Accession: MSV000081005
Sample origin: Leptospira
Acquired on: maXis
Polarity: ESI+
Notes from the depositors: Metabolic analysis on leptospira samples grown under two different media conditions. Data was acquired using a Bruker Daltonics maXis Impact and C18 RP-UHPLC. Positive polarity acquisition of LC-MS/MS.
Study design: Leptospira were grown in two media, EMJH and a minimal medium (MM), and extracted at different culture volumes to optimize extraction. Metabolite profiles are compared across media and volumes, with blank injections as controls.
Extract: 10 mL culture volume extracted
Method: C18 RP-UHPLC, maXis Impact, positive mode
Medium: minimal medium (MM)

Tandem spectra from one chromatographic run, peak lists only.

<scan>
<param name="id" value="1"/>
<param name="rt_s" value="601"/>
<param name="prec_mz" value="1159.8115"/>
<mz_array>89.060 133.087 177.114 265.255 283.265 309.280 310.284 311.290 353.306 1159.811</mz_array>
<intensity_array>22 59 25 29 56 999 209 35 28 51</intensity_array>
</scan>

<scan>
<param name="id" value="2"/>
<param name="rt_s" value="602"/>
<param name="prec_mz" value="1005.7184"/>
<mz_array>89.060 133.087 177.113 265.255 283.265 284.269 307.265 309.281 310.283 311.290 353.307 1003.694 1004.194 1005.719</mz_array>
<intensity_array>22 52 24 59 212 40 49 999 221 45 21 47 77 30</intensity_array>
</scan>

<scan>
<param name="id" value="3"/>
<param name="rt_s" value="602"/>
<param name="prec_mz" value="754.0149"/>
<mz_array>87.044 88.047 115.076 117.092 133.087 145.088 157.125 175.135 184.075 200.120 203.131 204.134 233.179 261.172 283.263 284.268 309.282 310.284 319.215 341.195 417.249 475.292 592.385 649.410 707.454 751.543</mz_array>
<intensity_array>999 58 51 84 56 138 70 149 121 95 273 75 95 146 78 58 461 196 67 52 51 53 60 77 59 54</intensity_array>
</scan>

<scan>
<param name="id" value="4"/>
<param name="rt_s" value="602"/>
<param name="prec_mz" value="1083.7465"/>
<mz_array>89.060 133.087 177.114 265.254 283.265 284.268 309.280 310.284 311.290 353.305 1052.224 1080.261 1080.762 1081.266 1081.764 1083.744</mz_array>
<intensity_array>25 55 27 33 431 88 999 223 32 24 24 53 66 50 28 184</intensity_array>
</scan>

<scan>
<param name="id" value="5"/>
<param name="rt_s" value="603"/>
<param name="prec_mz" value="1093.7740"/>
<mz_array>89.060 133.087 177.114 265.255 283.264 284.269 309.281 310.284 311.290 353.307 1091.750 1092.248 1093.770</mz_array>
<intensity_array>21 50 26 39 94 21 999 202 35 24 26 32 44</intensity_array>
</scan>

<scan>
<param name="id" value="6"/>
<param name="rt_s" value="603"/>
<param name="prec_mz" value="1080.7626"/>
<mz_array>89.060 133.087 177.113 265.255 283.265 284.269 309.281 310.284 311.290 353.307 1080.763</mz_array>
<intensity_array>23 65 27 38 457 87 999 203 34 23 51</intensity_array>
</scan>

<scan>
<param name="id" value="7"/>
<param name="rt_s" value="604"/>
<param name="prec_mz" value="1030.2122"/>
<mz_array>89.061 133.087 265.255 283.265 284.270 307.267 309.281 310.284 311.292 1026.206 1026.714 1027.225 1027.729 1028.235 1028.708 1030.212</mz_array>
<intensity_array>21 45 64 229 38 22 999 226 46 36 40 43 51 35 33 195</intensity_array>
</scan>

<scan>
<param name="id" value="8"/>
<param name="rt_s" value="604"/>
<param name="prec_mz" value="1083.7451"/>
<mz_array>89.060 133.087 265.255 283.265 284.269 309.281 310.284 311.288 353.307 613.430 1051.721 1080.261 1080.761 1081.265 1081.761 1083.743</mz_array>
<intensity_array>22 47 38 429 76 999 219 38 22 20 22 61 73 51 34 178</intensity_array>
</scan>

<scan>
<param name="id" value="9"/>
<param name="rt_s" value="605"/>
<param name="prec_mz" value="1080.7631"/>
<mz_array>89.060 133.086 177.114 265.253 283.265 284.269 309.281 310.285 311.291 1080.763</mz_array>
<intensity_array>29 66 29 36 458 79 999 206 34 54</intensity_array>
</scan>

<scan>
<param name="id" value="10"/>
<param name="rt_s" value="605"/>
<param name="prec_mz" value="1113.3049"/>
<mz_array>89.061 133.087 177.114 265.255 283.265 284.269 309.281 310.284 311.290 353.307</mz_array>
<intensity_array>24 51 24 36 91 24 999 210 39 23</intensity_array>
</scan>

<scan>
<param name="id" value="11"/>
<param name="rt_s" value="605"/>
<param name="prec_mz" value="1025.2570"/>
<mz_array>89.060 133.087 177.114 265.254 283.265 284.268 307.264 309.281 310.284 311.291</mz_array>
<intensity_array>22 52 30 60 207 51 31 999 215 40</intensity_array>
</scan>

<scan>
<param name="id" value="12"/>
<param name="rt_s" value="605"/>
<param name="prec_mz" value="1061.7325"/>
<mz_array>89.060 133.087 177.114 265.254 283.265 284.269 309.281 310.284 311.288 353.307 1058.246 1058.750 1059.248 1059.746 1061.731</mz_array>
<intensity_array>22 56 21 41 404 90 999 215 32 26 48 54 38 26 155</intensity_array>
</scan>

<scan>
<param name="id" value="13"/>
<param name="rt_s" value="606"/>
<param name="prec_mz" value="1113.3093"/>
<mz_array>89.061 133.087 177.114 265.255 283.266 284.271 309.282 310.285 311.291 353.308</mz_array>
<intensity_array>25 55 26 40 100 22 999 209 32 24</intensity_array>
</scan>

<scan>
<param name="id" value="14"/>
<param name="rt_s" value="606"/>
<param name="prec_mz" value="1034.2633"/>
<mz_array>89.060 133.088 177.114 265.255 283.266 284.270 309.282 310.285 311.292 353.308 1030.216 1030.716 1031.218 1031.719</mz_array>
<intensity_array>30 70 37 44 464 85 999 211 32 24 174 183 92 35</intensity_array>
</scan>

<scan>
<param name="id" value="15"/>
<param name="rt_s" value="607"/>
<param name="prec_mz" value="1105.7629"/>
<mz_array>89.060 133.087 177.115 265.256 283.266 284.270 309.282 310.285 311.290 353.309 1073.740 1074.240 1102.277 1102.781 1103.281 1103.775 1105.762</mz_array>
<intensity_array>23 48 29 37 376 81 999 215 34 25 23 22 54 73 49 34 181</intensity_array>
</scan>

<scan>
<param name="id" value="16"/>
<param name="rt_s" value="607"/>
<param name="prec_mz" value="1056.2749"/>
<mz_array>89.061 133.087 177.115 265.255 283.266 284.270 309.282 310.285 311.291 353.308 1051.730 1052.228 1052.731 1053.230 1053.733 1054.224</mz_array>
<intensity_array>27 74 27 43 484 102 999 245 33 24 26 231 275 126 52 28</intensity_array>
</scan>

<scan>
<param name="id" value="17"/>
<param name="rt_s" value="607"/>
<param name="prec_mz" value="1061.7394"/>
<mz_array>89.060 133.087 177.115 265.255 283.266 284.270 309.282 310.286 311.292 353.309 1058.253 1058.754 1059.253 1059.746 1061.736</mz_array>
<intensity_array>24 51 25 40 413 89 999 211 38 28 47 51 41 27 171</intensity_array>
</scan>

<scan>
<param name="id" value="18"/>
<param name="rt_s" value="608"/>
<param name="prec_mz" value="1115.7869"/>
<mz_array>89.060 133.087 177.114 265.255 283.265 309.281 310.285 311.290 353.309 1113.783 1114.265 1115.787</mz_array>
<intensity_array>25 49 26 37 74 999 197 33 24 20 22 53</intensity_array>
</scan>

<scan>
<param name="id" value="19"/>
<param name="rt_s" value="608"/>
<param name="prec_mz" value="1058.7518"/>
<mz_array>89.060 133.087 177.113 265.256 283.266 284.269 309.281 310.285 311.290 1058.752</mz_array>
<intensity_array>36 62 28 48 435 86 999 210 34 51</intensity_array>
</scan>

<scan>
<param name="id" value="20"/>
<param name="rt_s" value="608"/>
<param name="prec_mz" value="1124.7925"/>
<mz_array>89.060 133.087 177.114 265.256 283.266 284.269 309.281 310.285 311.290 353.308 1095.751 1096.255 1124.792</mz_array>
<intensity_array>24 64 35 34 404 70 999 206 35 27 23 21 50</intensity_array>
</scan>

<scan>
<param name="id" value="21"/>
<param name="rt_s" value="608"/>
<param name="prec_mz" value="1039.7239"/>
<mz_array>89.061 133.087 177.114 265.255 283.266 284.270 309.281 310.285 311.291 1036.238 1036.739 1037.237 1037.734 1039.719</mz_array>
<intensity_array>25 46 21 47 415 79 999 221 39 45 49 39 29 196</intensity_array>
</scan>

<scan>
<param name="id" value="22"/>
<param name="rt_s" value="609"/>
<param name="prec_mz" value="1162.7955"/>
<mz_array>133.087 177.114 265.255 283.266 309.281 310.285 311.290 353.308 569.405 613.432 657.458 745.510 1159.310 1159.810 1160.313 1160.814 1162.792</mz_array>
<intensity_array>49 23 34 103 999 217 36 25 22 27 24 22 73 84 66 46 198</intensity_array>
</scan>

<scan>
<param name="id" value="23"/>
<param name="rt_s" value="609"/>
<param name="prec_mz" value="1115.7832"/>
<mz_array>89.060 133.086 177.113 265.253 283.264 309.280 310.283 311.288 353.306 1113.759 1114.258 1115.781</mz_array>
<intensity_array>24 55 25 35 80 999 211 33 23 21 27 50</intensity_array>
</scan>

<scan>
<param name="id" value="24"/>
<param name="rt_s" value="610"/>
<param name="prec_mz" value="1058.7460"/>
<mz_array>89.060 133.087 177.113 265.254 283.264 284.267 309.280 310.283 311.290 353.306 1058.746</mz_array>
<intensity_array>24 57 32 42 459 85 999 223 32 21 46</intensity_array>
</scan>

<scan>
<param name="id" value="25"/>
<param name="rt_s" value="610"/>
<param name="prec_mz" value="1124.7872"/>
<mz_array>89.060 133.086 177.113 265.254 283.264 284.267 309.280 310.283 311.288 353.305 1095.742 1124.785</mz_array>
<intensity_array>28 70 38 33 415 84 999 212 32 30 21 49</intensity_array>
</scan>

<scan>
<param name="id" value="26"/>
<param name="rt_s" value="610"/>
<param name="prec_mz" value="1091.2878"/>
<mz_array>89.060 133.086 177.113 265.253 283.264 284.268 309.280 310.283 311.289 353.306</mz_array>
<intensity_array>24 56 27 38 142 30 999 208 31 24</intensity_array>
</scan>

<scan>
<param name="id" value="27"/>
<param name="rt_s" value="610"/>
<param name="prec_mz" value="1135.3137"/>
<mz_array>89.060 133.086 177.113 265.254 283.263 309.279 310.283 311.288 353.305</mz_array>
<intensity_array>20 50 23 33 74 999 204 33 29</intensity_array>
</scan>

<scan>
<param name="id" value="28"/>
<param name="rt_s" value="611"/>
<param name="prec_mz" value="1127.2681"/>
<mz_array>89.060 133.087 177.113 265.254 283.265 284.267 309.280 310.284 311.289 353.306 1095.750 1096.249 1096.749 1124.285 1124.787 1125.288 1127.267</mz_array>
<intensity_array>24 59 28 31 347 84 999 233 40 25 21 33 22 53 74 49 306</intensity_array>
</scan>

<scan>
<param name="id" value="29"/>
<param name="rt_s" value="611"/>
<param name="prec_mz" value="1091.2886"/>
<mz_array>133.087 177.113 265.255 283.265 284.268 309.280 310.284 311.290 353.307</mz_array>
<intensity_array>52 22 37 144 27 999 204 33 27</intensity_array>
</scan>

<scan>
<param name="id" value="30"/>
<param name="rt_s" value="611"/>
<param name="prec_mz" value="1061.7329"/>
<mz_array>133.086 177.114 265.255 283.265 284.269 309.280 310.284 311.289 1058.247 1058.749 1059.247 1059.743 1061.730</mz_array>
<intensity_array>44 23 39 415 81 999 230 36 54 56 41 28 189</intensity_array>
</scan>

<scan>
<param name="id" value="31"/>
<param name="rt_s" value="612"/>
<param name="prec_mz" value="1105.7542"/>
<mz_array>89.060 133.087 177.113 265.254 283.265 284.268 309.280 310.284 311.288 353.305 1074.236 1102.274 1102.774 1103.276 1103.776 1105.755</mz_array>
<intensity_array>22 53 27 33 373 77 999 226 34 23 26 55 74 47 33 189</intensity_array>
</scan>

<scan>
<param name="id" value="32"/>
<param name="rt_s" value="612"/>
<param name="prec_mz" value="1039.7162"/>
<mz_array>89.060 133.087 177.113 265.255 283.265 284.268 309.280 310.284 311.289 353.308 1036.239 1036.737 1037.237 1037.728 1039.717</mz_array>
<intensity_array>26 45 23 47 421 90 999 230 39 21 52 56 38 33 198</intensity_array>
</scan>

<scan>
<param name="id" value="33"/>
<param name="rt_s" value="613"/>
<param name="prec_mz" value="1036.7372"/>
<mz_array>89.060 133.087 177.113 265.254 283.265 284.268 309.281 310.284 311.289 1036.735</mz_array>
<intensity_array>32 65 30 45 475 82 999 198 35 36</intensity_array>
</scan>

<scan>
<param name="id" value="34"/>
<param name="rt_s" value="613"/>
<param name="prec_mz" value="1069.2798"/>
<mz_array>133.087 177.114 265.255 283.265 284.268 309.280 310.284 311.290 353.306</mz_array>
<intensity_array>48 21 49 166 36 999 210 33 24</intensity_array>
</scan>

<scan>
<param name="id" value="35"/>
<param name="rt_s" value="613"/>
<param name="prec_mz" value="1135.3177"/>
<mz_array>89.060 133.087 177.114 265.254 283.264 309.281 310.284 311.290 353.308</mz_array>
<intensity_array>27 54 26 36 78 999 214 35 25</intensity_array>
</scan>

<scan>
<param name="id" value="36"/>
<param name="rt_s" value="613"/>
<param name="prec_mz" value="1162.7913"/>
<mz_array>89.061 133.086 177.113 265.254 283.265 309.280 310.284 311.288 353.308 569.402 613.430 657.455 701.484 1159.309 1159.808 1160.311 1160.813 1162.789</mz_array>
<intensity_array>22 52 24 36 111 999 221 41 27 23 25 22 22 61 83 57 36 210</intensity_array>
</scan>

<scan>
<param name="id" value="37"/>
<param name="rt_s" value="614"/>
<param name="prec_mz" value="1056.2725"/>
<mz_array>89.060 133.087 177.113 265.254 283.265 284.269 309.281 310.284 311.290 1051.724 1052.223 1052.726 1053.227 1053.731 1054.222</mz_array>
<intensity_array>23 63 29 44 479 94 999 210 37 29 247 289 142 64 25</intensity_array>
</scan>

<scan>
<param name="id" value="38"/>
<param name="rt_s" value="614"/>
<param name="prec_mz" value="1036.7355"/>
<mz_array>89.060 133.088 177.114 265.254 283.265 284.269 309.281 310.284 311.289 353.307 1036.735</mz_array>
<intensity_array>28 57 32 40 430 83 999 221 38 21 36</intensity_array>
</scan>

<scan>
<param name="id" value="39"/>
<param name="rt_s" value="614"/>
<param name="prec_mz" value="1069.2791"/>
<mz_array>89.060 133.087 177.113 265.255 283.265 284.269 309.281 310.284 311.291</mz_array>
<intensity_array>22 57 21 43 164 39 999 212 38</intensity_array>
</scan>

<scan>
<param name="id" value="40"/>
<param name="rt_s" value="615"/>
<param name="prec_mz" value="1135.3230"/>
<mz_array>133.087 177.114 265.254 283.265 309.281 310.284 311.290 353.307</mz_array>
<intensity_array>55 28 39 79 999 210 31 27</intensity_array>
</scan>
